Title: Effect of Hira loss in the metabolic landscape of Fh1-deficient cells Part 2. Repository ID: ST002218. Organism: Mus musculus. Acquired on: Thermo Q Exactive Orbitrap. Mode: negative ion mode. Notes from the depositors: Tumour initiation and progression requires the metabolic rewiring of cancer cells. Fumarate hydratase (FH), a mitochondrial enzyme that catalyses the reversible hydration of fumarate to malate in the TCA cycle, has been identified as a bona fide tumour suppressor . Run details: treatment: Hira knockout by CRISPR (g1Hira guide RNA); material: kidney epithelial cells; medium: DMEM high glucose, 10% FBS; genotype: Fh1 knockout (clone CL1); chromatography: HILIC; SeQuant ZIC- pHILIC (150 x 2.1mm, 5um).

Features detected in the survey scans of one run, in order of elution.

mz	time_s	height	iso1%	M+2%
215.093	94	3.1e5	-	-
192.067	94	2.9e5	-	-
187.097	94	2.9e5	-	-
206.082	94	2.8e5	-	-
131.071	94	2.7e5	-	-
217.065	94	2.6e5	-	-
184.097	94	2.4e5	-	-
199.061	94	2.3e5	-	-
289.093	94	2.2e5	-	-
170.082	94	2.2e5	-	-
155.071	94	2.1e5	-	-
226.109	94	1.9e5	-	-
203.093	94	1.9e5	-	-
241.120	94	1.8e5	-	-
217.108	94	1.8e5	-	-
548.192	94	1.6e5	-	-
245.103	94	1.6e5	-	-
297.171	94	1.5e5	-	-
345.156	94	1.5e5	-	-
189.113	94	1.4e5	-	-
229.108	94	1.4e5	-	-
501.666	94	1.3e5	-	-
185.045	94	1.2e5	-	-
184.080	95	6.3e5	-	-
171.066	95	5.6e5	-	-
201.077	95	3.7e5	-	-
231.135	95	3.2e5	-	-
157.051	95	3.1e5	-	-
156.067	95	3.0e5	-	-
153.072	95	2.9e5	-	-
306.077	95	2.7e5	-	-
366.166	95	2.6e5	-	-
105.038	95	2.4e5	-	-
187.061	95	2.2e5	-	-
187.109	95	2.0e5	-	-
243.087	95	2.0e5	-	-
158.082	95	1.6e5	-	-
229.072	95	1.6e5	-	-
311.114	95	1.4e5	-	-
237.092	95	1.2e5	-	-
